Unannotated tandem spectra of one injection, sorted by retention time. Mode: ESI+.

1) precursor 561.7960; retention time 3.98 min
263.147 / 22
245.131 / 23
235.148 / 53
230.120 / 19
229.163 / 17
217.138 / 54
183.153 / 17
136.079 / 100
129.104 / 15
120.084 / 16

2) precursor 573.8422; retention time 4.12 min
475.770 / 15
475.270 / 53
474.768 / 100
426.739 / 16
426.239 / 41
245.142 / 16
229.166 / 14
217.145 / 26
199.155 / 31
171.158 / 81

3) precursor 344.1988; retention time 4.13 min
244.172 / 31
231.137 / 32
223.170 / 49
221.164 / 67
183.068 / 35
130.063 / 36
129.111 / 42
116.076 / 53
110.077 / 100
83.063 / 30

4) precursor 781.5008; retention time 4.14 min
383.249 / 36
326.222 / 43
263.149 / 37
245.127 / 55
244.139 / 41
230.124 / 48
229.166 / 100
215.153 / 35
211.153 / 49
116.077 / 35

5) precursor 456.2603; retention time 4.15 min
440.224 / 8
439.221 / 15
405.234 / 9
292.143 / 13
235.157 / 20
229.168 / 11
136.083 / 100
129.109 / 9
116.077 / 8
110.077 / 15

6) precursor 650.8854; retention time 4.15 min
365.238 / 22
337.241 / 35
300.206 / 25
245.141 / 19
230.126 / 100
213.099 / 19
201.134 / 47
183.159 / 29
173.138 / 32
155.090 / 21

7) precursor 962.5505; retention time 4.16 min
962.551 / 75
793.437 / 35
792.434 / 84
570.323 / 32
549.304 / 33
548.300 / 100
326.189 / 76
245.141 / 27
227.116 / 43
217.144 / 30

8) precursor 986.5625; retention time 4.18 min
986.564 / 70
725.425 / 16
724.424 / 34
627.369 / 16
481.298 / 29
480.295 / 100
383.238 / 31
365.229 / 45
337.233 / 27
245.137 / 14

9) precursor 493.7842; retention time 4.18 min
337.233 / 65
252.141 / 42
245.135 / 70
235.151 / 43
217.140 / 86
183.155 / 69
155.087 / 69
136.080 / 100
120.084 / 38
116.074 / 78

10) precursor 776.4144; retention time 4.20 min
725.409 / 13
583.315 / 21
455.257 / 12
342.177 / 12
331.159 / 12
296.193 / 15
246.112 / 18
245.110 / 100
230.111 / 20
197.126 / 17

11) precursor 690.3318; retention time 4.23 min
485.234 / 37
429.211 / 36
428.207 / 100
331.155 / 44
323.166 / 35
234.104 / 32
229.151 / 29
226.115 / 41
212.135 / 30
120.079 / 37

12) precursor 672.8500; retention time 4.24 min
473.266 / 100
360.186 / 34
245.112 / 57
244.125 / 57
229.153 / 74
217.129 / 48
199.104 / 41
183.146 / 44
171.108 / 38
110.070 / 42

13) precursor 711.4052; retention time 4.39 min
583.322 / 39
496.312 / 36
397.243 / 54
345.183 / 24
344.180 / 100
342.182 / 30
298.176 / 53
229.118 / 47
227.103 / 92
199.108 / 78

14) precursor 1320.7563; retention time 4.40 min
1320.755 / 100
1025.567 / 15
977.581 / 20
927.497 / 33
926.498 / 85
583.326 / 23
456.265 / 15
296.197 / 30
197.128 / 17
169.131 / 16

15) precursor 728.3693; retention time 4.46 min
410.197 / 53
409.202 / 97
310.138 / 59
308.192 / 58
245.111 / 100
244.126 / 67
229.148 / 89
213.120 / 61
197.127 / 62
169.131 / 88

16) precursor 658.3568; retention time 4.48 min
583.307 / 32
455.252 / 24
342.171 / 23
341.170 / 59
245.107 / 100
244.123 / 45
217.128 / 23
211.137 / 26
183.144 / 23
120.078 / 28

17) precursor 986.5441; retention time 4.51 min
828.416 / 8
827.412 / 20
584.318 / 11
583.311 / 34
455.256 / 12
373.161 / 7
356.139 / 7
342.173 / 14
246.110 / 15
245.109 / 100

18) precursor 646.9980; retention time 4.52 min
428.215 / 100
363.177 / 67
331.161 / 75
323.170 / 41
296.161 / 34
266.126 / 64
226.121 / 57
195.113 / 48
120.081 / 60
110.071 / 43

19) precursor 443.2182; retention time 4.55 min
377.191 / 32
274.153 / 31
266.158 / 47
231.129 / 31
217.134 / 36
129.102 / 37
120.079 / 32
116.073 / 78
111.072 / 30
110.071 / 100

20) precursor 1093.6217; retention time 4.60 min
928.505 / 7
927.503 / 20
926.498 / 39
584.327 / 9
583.324 / 24
472.239 / 9
345.185 / 15
344.182 / 100
227.104 / 25
199.108 / 10

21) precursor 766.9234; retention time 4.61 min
583.323 / 64
508.280 / 68
455.266 / 39
410.212 / 41
409.208 / 100
381.212 / 64
344.182 / 86
310.139 / 53
227.103 / 55
169.135 / 49

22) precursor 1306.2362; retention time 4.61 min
928.508 / 14
927.503 / 39
926.499 / 57
654.361 / 13
653.361 / 20
584.325 / 12
583.325 / 29
345.186 / 20
344.181 / 100
227.102 / 16

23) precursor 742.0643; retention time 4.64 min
344.183 / 43
229.154 / 65
228.135 / 47
211.144 / 65
201.125 / 75
200.140 / 100
195.116 / 45
183.150 / 48
155.118 / 68
141.103 / 54

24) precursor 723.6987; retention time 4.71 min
528.286 / 38
527.281 / 100
410.201 / 28
380.171 / 28
323.171 / 38
278.148 / 36
269.107 / 37
229.154 / 44
205.120 / 56
120.082 / 36

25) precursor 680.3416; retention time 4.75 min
355.135 / 24
328.147 / 12
327.142 / 100
326.199 / 11
323.172 / 14
229.155 / 20
226.117 / 16
211.143 / 26
183.148 / 24
167.081 / 10

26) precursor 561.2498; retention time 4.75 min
561.249 / 72
558.827 / 36
547.741 / 40
527.242 / 37
525.760 / 51
525.259 / 100
512.258 / 41
441.711 / 36
441.208 / 68
136.075 / 67

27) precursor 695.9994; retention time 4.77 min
690.342 / 30
640.814 / 26
429.213 / 25
428.208 / 100
331.156 / 67
314.130 / 33
296.158 / 41
285.097 / 36
226.117 / 40
195.108 / 34

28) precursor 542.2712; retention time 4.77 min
471.257 / 38
358.181 / 42
284.155 / 44
261.130 / 80
233.138 / 58
229.152 / 84
183.146 / 51
155.082 / 48
136.074 / 75
116.069 / 100

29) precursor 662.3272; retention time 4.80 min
380.165 / 27
363.174 / 23
342.180 / 20
341.178 / 93
296.158 / 18
245.130 / 22
244.127 / 100
183.150 / 16
147.077 / 28
120.079 / 19

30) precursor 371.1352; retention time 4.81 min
371.137 / 51
325.127 / 27
305.034 / 15
257.066 / 32
231.122 / 17
223.155 / 17
219.126 / 15
146.034 / 40
110.072 / 22
95.014 / 100

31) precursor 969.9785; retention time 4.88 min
969.974 / 25
838.429 / 16
756.383 / 19
755.851 / 18
603.318 / 22
429.211 / 23
428.207 / 100
331.161 / 16
245.114 / 18
244.123 / 16

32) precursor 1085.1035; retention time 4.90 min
1083.551 / 83
1032.606 / 35
927.504 / 45
926.503 / 59
584.315 / 69
583.327 / 37
454.244 / 40
365.219 / 40
344.180 / 100
227.105 / 43

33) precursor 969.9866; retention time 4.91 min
969.994 / 12
720.732 / 13
499.255 / 16
429.211 / 20
428.212 / 100
331.161 / 16
326.204 / 12
266.120 / 22
229.152 / 14
126.053 / 14

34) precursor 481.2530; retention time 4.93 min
481.254 / 100
235.107 / 13
229.150 / 22
188.066 / 30
148.057 / 13
136.076 / 12
129.099 / 29
120.081 / 16
116.071 / 15
110.069 / 15

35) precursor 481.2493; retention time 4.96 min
481.246 / 100
313.151 / 11
235.108 / 19
229.149 / 12
223.141 / 14
205.087 / 11
167.076 / 13
147.072 / 11
129.096 / 28
110.068 / 17

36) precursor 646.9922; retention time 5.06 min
500.235 / 43
428.212 / 100
363.176 / 57
331.156 / 68
314.131 / 50
278.148 / 52
266.123 / 86
235.117 / 43
155.091 / 50
120.081 / 73

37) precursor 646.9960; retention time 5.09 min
428.214 / 100
419.717 / 44
363.179 / 34
331.161 / 40
278.147 / 30
266.124 / 26
235.120 / 33
226.119 / 42
120.080 / 44
110.072 / 27

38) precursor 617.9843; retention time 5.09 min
419.715 / 21
363.178 / 26
341.181 / 90
278.152 / 26
266.125 / 35
244.129 / 100
235.119 / 35
195.115 / 20
120.082 / 30
110.071 / 29

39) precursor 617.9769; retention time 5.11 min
363.173 / 39
341.177 / 100
296.155 / 29
278.145 / 36
266.120 / 44
245.128 / 22
244.126 / 96
147.075 / 49
120.079 / 71
110.070 / 32

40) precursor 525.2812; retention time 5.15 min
525.281 / 100
395.191 / 10
284.175 / 9
235.113 / 9
213.088 / 11
207.119 / 9
186.116 / 11
156.078 / 10
130.047 / 15
98.022 / 10

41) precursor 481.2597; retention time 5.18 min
481.262 / 100
295.170 / 14
250.181 / 11
249.152 / 11
227.123 / 13
172.095 / 13
129.101 / 13
116.069 / 14
84.080 / 14
84.044 / 11

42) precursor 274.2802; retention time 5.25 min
274.280 / 100
256.273 / 18
161.100 / 12
158.104 / 10
136.080 / 16
131.052 / 10
127.961 / 12
110.073 / 21
107.085 / 21
102.058 / 11

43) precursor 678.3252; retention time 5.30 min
450.175 / 14
353.126 / 65
326.206 / 29
326.132 / 19
325.130 / 100
258.050 / 39
240.042 / 14
211.145 / 59
183.150 / 60
116.071 / 13

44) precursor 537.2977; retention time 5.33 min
463.236 / 22
445.215 / 20
421.214 / 28
417.218 / 15
407.161 / 21
365.150 / 100
293.166 / 15
285.098 / 19
182.079 / 16
166.059 / 24

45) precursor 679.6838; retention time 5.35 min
363.179 / 34
353.124 / 70
325.129 / 100
296.161 / 31
266.123 / 36
226.118 / 35
211.143 / 52
183.150 / 89
159.117 / 30
120.081 / 55

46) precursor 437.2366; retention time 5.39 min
437.233 / 100
356.229 / 14
233.191 / 37
188.068 / 20
184.072 / 38
156.079 / 14
129.102 / 27
120.082 / 14
86.103 / 14
84.081 / 34

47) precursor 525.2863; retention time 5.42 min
525.289 / 100
489.774 / 9
398.713 / 10
319.095 / 9
280.142 / 11
271.146 / 11
216.140 / 9
215.136 / 12
138.073 / 10
110.072 / 11

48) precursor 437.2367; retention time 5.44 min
437.236 / 100
435.414 / 14
268.091 / 16
261.126 / 13
186.116 / 22
183.148 / 21
173.128 / 16
167.123 / 14
156.075 / 14
110.070 / 17

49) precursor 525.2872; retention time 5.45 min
525.288 / 100
389.209 / 22
320.987 / 12
317.177 / 13
301.184 / 13
254.100 / 13
252.130 / 15
249.141 / 13
227.056 / 13
110.073 / 35

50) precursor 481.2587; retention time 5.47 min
481.259 / 100
295.214 / 13
249.179 / 11
217.117 / 9
172.101 / 12
152.142 / 9
149.132 / 12
129.101 / 10
116.069 / 12
86.102 / 10

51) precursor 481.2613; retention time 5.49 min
481.262 / 100
295.187 / 10
249.095 / 14
221.129 / 13
209.101 / 11
179.103 / 10
172.103 / 17
164.141 / 10
136.076 / 10
110.071 / 12

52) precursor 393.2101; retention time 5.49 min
393.210 / 100
307.154 / 16
295.093 / 15
273.114 / 16
271.071 / 14
266.054 / 13
241.084 / 14
164.075 / 17
129.104 / 14
110.073 / 17

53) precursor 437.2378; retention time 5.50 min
437.235 / 100
366.104 / 9
339.147 / 8
337.173 / 8
326.183 / 11
298.122 / 9
260.138 / 9
172.099 / 9
130.111 / 9
110.073 / 23

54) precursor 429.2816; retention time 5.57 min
429.282 / 100
387.232 / 12
345.166 / 4
291.130 / 4
247.115 / 4
136.076 / 5
130.085 / 5
112.086 / 5
110.071 / 6
96.085 / 4

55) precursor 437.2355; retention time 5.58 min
437.234 / 100
365.199 / 13
305.174 / 12
269.078 / 16
267.076 / 13
161.096 / 12
156.078 / 13
136.079 / 18
130.085 / 18
110.073 / 18

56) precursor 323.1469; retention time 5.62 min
323.146 / 100
301.094 / 10
251.127 / 11
233.106 / 15
194.985 / 11
169.973 / 10
156.048 / 11
116.065 / 10
112.089 / 10
84.081 / 10

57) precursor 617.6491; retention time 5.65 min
573.311 / 29
363.175 / 25
341.183 / 100
278.151 / 37
266.124 / 29
252.139 / 23
244.130 / 75
227.099 / 26
181.098 / 24
120.082 / 26

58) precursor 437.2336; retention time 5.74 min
437.234 / 100
426.484 / 11
376.837 / 9
304.972 / 20
248.764 / 10
226.112 / 11
205.095 / 10
198.113 / 13
155.080 / 11
84.960 / 12

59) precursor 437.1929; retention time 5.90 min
437.193 / 100
303.124 / 9
250.114 / 8
249.107 / 12
216.971 / 8
213.088 / 9
212.088 / 15
133.067 / 5
130.087 / 12
97.073 / 5

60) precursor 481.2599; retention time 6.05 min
481.260 / 100
306.088 / 8
268.130 / 7
255.119 / 7
254.101 / 15
173.133 / 7
172.097 / 18
161.063 / 7
132.076 / 8
129.103 / 11

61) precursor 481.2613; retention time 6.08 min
481.262 / 100
308.165 / 11
291.941 / 10
279.118 / 12
254.102 / 11
247.119 / 9
229.290 / 10
195.142 / 12
172.103 / 15
84.050 / 10

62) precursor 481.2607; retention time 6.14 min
481.261 / 100
368.174 / 15
254.100 / 22
215.145 / 11
199.101 / 12
172.096 / 26
147.005 / 10
145.973 / 10
120.087 / 11
107.051 / 11

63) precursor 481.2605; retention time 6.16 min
481.262 / 100
390.241 / 8
322.106 / 8
314.094 / 7
269.146 / 7
266.080 / 8
254.100 / 12
172.097 / 16
165.128 / 9
101.068 / 8

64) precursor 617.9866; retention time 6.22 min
539.995 / 42
437.184 / 47
419.723 / 47
341.179 / 100
337.104 / 89
244.129 / 93
227.104 / 78
155.090 / 42
120.082 / 57
110.070 / 46

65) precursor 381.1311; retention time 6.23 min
381.132 / 100
331.214 / 10
315.064 / 10
219.171 / 11
187.070 / 8
172.097 / 13
163.045 / 8
149.059 / 11
137.975 / 9
84.082 / 9

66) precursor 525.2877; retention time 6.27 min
525.289 / 100
394.261 / 9
371.193 / 12
299.197 / 10
254.114 / 9
239.095 / 12
211.146 / 11
177.024 / 11
173.102 / 9
172.096 / 14

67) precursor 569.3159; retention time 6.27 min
569.314 / 100
414.150 / 16
329.159 / 16
265.147 / 16
249.188 / 20
222.091 / 17
218.939 / 16
173.134 / 16
157.023 / 19
130.049 / 16

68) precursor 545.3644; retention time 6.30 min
545.365 / 100
525.344 / 5
503.320 / 11
462.292 / 5
419.221 / 5
353.165 / 5
329.140 / 5
267.063 / 5
245.106 / 7
52.979 / 5

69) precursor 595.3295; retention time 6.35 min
595.331 / 28
539.269 / 10
354.167 / 28
353.163 / 49
336.157 / 13
335.154 / 100
318.143 / 15
317.144 / 47
235.121 / 12
200.192 / 10

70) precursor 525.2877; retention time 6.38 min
525.287 / 100
490.693 / 10
374.146 / 11
323.161 / 14
231.115 / 10
184.069 / 11
157.097 / 11
149.056 / 11
146.095 / 10
83.026 / 9

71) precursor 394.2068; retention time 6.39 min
394.209 / 100
353.159 / 84
335.153 / 59
193.138 / 58
144.106 / 41
136.971 / 65
133.102 / 40
120.012 / 62
118.960 / 50
102.985 / 49

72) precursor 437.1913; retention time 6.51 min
437.193 / 100
335.196 / 24
270.126 / 25
210.154 / 24
172.092 / 25
141.004 / 24
122.066 / 29
110.951 / 27
105.035 / 31
95.086 / 36

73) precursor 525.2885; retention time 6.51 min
525.289 / 100
420.264 / 8
401.198 / 7
400.104 / 7
340.125 / 13
335.005 / 9
333.198 / 14
331.047 / 8
327.170 / 7
143.996 / 7

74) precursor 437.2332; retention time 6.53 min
437.236 / 100
346.079 / 9
344.166 / 9
299.183 / 9
213.984 / 10
212.087 / 15
192.122 / 11
183.008 / 13
99.972 / 10
90.978 / 10

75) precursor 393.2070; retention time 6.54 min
393.207 / 100
312.072 / 10
239.079 / 10
223.931 / 10
223.141 / 10
220.925 / 10
201.020 / 10
178.973 / 10
163.012 / 11
146.064 / 13

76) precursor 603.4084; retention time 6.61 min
603.407 / 100
601.268 / 24
473.836 / 7
423.768 / 6
397.199 / 7
274.894 / 6
245.082 / 6
244.137 / 7
213.126 / 7
191.984 / 6

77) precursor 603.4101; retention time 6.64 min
603.410 / 100
601.262 / 13
436.702 / 5
369.191 / 5
364.201 / 5
215.032 / 5
187.004 / 5
140.068 / 5
129.069 / 6
59.001 / 5

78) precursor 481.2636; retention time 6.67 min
481.263 / 100
479.247 / 9
268.124 / 10
211.144 / 11
186.114 / 10
177.084 / 9
172.095 / 23
154.014 / 21
128.034 / 15
100.038 / 13

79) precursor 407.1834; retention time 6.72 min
407.184 / 100
359.256 / 14
297.152 / 21
296.149 / 51
275.154 / 13
211.121 / 13
191.107 / 12
167.085 / 13
163.109 / 13
110.077 / 15

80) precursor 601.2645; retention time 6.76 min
601.263 / 100
596.934 / 6
376.245 / 11
362.220 / 7
294.229 / 6
270.985 / 7
244.152 / 6
130.069 / 8
129.094 / 7
111.870 / 7

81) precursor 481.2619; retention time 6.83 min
481.261 / 100
435.221 / 7
357.247 / 7
281.028 / 7
254.103 / 14
232.129 / 7
186.113 / 11
172.098 / 9
126.094 / 7
110.067 / 7

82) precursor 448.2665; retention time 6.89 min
448.265 / 100
391.204 / 19
388.247 / 19
315.193 / 27
282.082 / 19
276.120 / 24
253.965 / 16
208.129 / 16
172.103 / 22
133.063 / 16

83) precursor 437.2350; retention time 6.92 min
437.233 / 100
385.809 / 7
355.256 / 10
330.169 / 7
243.133 / 13
205.124 / 7
197.094 / 8
189.171 / 9
180.115 / 8
130.057 / 9

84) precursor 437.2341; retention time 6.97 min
437.238 / 100
373.194 / 11
351.172 / 11
270.212 / 14
245.111 / 11
226.940 / 13
183.800 / 11
172.099 / 11
131.092 / 12
112.043 / 13

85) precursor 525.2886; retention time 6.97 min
525.289 / 100
522.825 / 6
515.686 / 6
377.091 / 6
365.145 / 9
363.080 / 8
272.937 / 6
211.096 / 9
210.135 / 6
183.151 / 6

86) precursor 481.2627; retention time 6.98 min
481.262 / 100
479.264 / 18
368.150 / 6
332.231 / 7
273.189 / 7
254.116 / 7
186.114 / 10
172.098 / 9
166.064 / 7
110.076 / 9

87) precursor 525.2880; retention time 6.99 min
525.287 / 100
470.239 / 9
308.246 / 10
240.088 / 11
223.138 / 10
212.904 / 9
159.075 / 9
135.123 / 10
87.051 / 9
85.914 / 9

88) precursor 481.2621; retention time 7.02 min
481.261 / 100
438.236 / 8
419.218 / 9
254.096 / 10
236.140 / 8
224.146 / 9
175.145 / 8
172.095 / 12
119.094 / 8
79.057 / 9

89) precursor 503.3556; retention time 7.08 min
503.357 / 100
383.097 / 11
324.094 / 12
306.187 / 11
301.106 / 11
249.147 / 16
138.094 / 10
123.119 / 10
120.011 / 10
107.969 / 11

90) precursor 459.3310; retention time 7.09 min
459.330 / 100
421.220 / 10
377.902 / 10
317.171 / 10
273.134 / 10
230.989 / 12
174.108 / 11
165.088 / 17
148.921 / 10
90.980 / 12

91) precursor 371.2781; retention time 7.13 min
371.276 / 100
369.288 / 17
281.012 / 12
185.093 / 12
174.088 / 14
140.069 / 13
124.082 / 12
109.102 / 22
105.069 / 12
91.054 / 26

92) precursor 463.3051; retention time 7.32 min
463.308 / 100
345.238 / 9
339.211 / 8
315.196 / 11
172.134 / 8
172.098 / 11
170.036 / 8
163.081 / 9
112.083 / 7
100.078 / 8

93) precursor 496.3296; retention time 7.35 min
496.329 / 100
479.260 / 12
322.168 / 17
305.166 / 13
254.099 / 11
172.097 / 16
158.081 / 10
138.991 / 11
121.105 / 10
120.057 / 13

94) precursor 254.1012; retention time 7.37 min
186.138 / 18
185.133 / 58
173.133 / 90
172.099 / 24
143.086 / 42
132.093 / 21
131.087 / 100
129.069 / 17
128.063 / 24
87.043 / 38

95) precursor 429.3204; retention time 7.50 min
429.321 / 100
319.019 / 2
312.304 / 4
311.297 / 10
310.719 / 2
221.154 / 2
198.087 / 2
159.083 / 2
158.967 / 3
90.976 / 2

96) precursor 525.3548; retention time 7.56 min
525.353 / 100
447.295 / 7
345.190 / 4
331.210 / 5
313.198 / 5
301.143 / 9
297.241 / 7
172.099 / 6
142.861 / 5
133.091 / 4

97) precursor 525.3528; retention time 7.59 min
525.352 / 100
448.296 / 5
447.299 / 6
365.197 / 5
327.199 / 4
297.240 / 3
200.863 / 3
175.065 / 3
172.099 / 5
107.965 / 3

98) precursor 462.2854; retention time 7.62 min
462.286 / 100
402.271 / 18
351.158 / 10
350.163 / 21
290.140 / 16
230.117 / 10
226.146 / 22
208.135 / 23
184.888 / 9
181.124 / 35

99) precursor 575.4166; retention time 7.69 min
575.417 / 100
449.706 / 3
377.659 / 2
373.230 / 3
326.221 / 3
251.157 / 2
250.009 / 3
229.057 / 2
172.105 / 2
131.085 / 2

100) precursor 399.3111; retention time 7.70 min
399.310 / 100
397.293 / 8
397.234 / 19
343.222 / 15
311.303 / 9
186.981 / 9
181.102 / 8
139.004 / 12
118.988 / 8
108.048 / 9

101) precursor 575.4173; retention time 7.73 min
575.419 / 100
573.359 / 12
516.327 / 17
372.217 / 12
292.260 / 12
254.102 / 15
186.118 / 11
164.926 / 12
116.068 / 12
95.085 / 12

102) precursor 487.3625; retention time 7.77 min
487.365 / 100
427.367 / 3
305.180 / 3
291.232 / 4
254.099 / 4
193.160 / 4
148.984 / 10
147.887 / 4
107.971 / 3
84.877 / 3

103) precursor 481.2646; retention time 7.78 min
481.265 / 100
479.255 / 9
437.257 / 7
343.227 / 12
254.135 / 7
236.132 / 10
219.107 / 7
213.024 / 7
193.064 / 8
172.101 / 10

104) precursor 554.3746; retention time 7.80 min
554.376 / 100
390.260 / 4
331.217 / 4
308.156 / 4
301.138 / 5
255.153 / 5
244.133 / 4
216.141 / 4
184.891 / 5
91.058 / 4

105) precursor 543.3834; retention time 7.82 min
505.339 / 64
447.296 / 75
390.254 / 28
389.253 / 100
387.241 / 33
331.214 / 64
313.198 / 45
175.135 / 36
130.086 / 28
117.092 / 68

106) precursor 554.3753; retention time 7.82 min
554.376 / 100
389.249 / 6
331.205 / 3
324.142 / 3
308.150 / 3
301.146 / 3
288.120 / 3
216.144 / 4
172.096 / 3
117.093 / 4

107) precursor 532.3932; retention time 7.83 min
532.392 / 100
347.253 / 33
254.102 / 32
176.145 / 29
175.135 / 40
172.101 / 44
108.083 / 29
99.081 / 62
87.044 / 43
79.066 / 35

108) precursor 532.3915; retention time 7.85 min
532.391 / 100
313.015 / 30
207.129 / 28
193.821 / 27
172.096 / 60
135.119 / 39
117.091 / 33
115.075 / 100
99.080 / 29
79.067 / 38

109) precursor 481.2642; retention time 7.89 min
481.264 / 100
349.127 / 6
311.094 / 6
297.818 / 6
254.110 / 9
226.875 / 6
191.104 / 6
172.103 / 16
158.081 / 9
60.050 / 5

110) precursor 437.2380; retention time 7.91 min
437.239 / 100
274.164 / 11
272.150 / 12
240.076 / 10
184.888 / 10
174.140 / 11
173.135 / 10
151.105 / 10
151.075 / 13
140.074 / 11

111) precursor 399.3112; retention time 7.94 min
399.311 / 100
358.938 / 8
245.196 / 8
239.182 / 7
227.220 / 8
186.115 / 9
177.984 / 8
154.993 / 8
145.094 / 8
118.075 / 8

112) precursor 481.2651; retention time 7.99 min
481.265 / 100
479.306 / 10
428.338 / 7
343.220 / 6
310.846 / 10
255.137 / 6
254.107 / 10
199.084 / 6
183.095 / 6
172.099 / 15

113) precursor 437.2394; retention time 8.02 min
437.240 / 100
426.891 / 8
393.262 / 6
316.186 / 7
277.012 / 6
274.995 / 6
252.878 / 6
183.071 / 7
135.119 / 11
100.082 / 7

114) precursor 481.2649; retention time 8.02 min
481.264 / 100
479.446 / 10
438.244 / 7
287.139 / 7
216.886 / 9
184.046 / 7
183.071 / 7
174.112 / 7
172.101 / 15
134.024 / 8

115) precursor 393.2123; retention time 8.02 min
393.213 / 100
391.357 / 11
391.277 / 11
301.249 / 11
290.103 / 12
187.049 / 12
172.098 / 14
149.018 / 12
113.096 / 12
95.089 / 13

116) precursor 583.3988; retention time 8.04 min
583.396 / 100
505.328 / 4
453.234 / 4
447.493 / 5
389.261 / 4
305.248 / 6
254.113 / 6
202.125 / 4
175.998 / 4
172.097 / 4

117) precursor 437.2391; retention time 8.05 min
437.241 / 100
419.124 / 7
351.662 / 7
319.222 / 7
317.846 / 6
295.132 / 7
259.192 / 7
171.114 / 8
158.978 / 6
89.061 / 7

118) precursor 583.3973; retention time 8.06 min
583.396 / 100
564.391 / 3
505.336 / 3
489.700 / 3
447.297 / 4
429.276 / 3
390.257 / 3
389.262 / 6
371.245 / 3
117.090 / 4

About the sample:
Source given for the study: environmental samples
Mass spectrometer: maXis
Preparation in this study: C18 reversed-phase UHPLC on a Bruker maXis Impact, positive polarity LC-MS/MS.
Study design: Bacteria isolated from several cave sites were profiled by untargeted LC-MS/MS metabolomics. Samples were run on multi-well plates together with blank and wash runs.
Material: bacterial isolate
Setting: cave
Data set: Cave Bacteria Metabolic Profiling
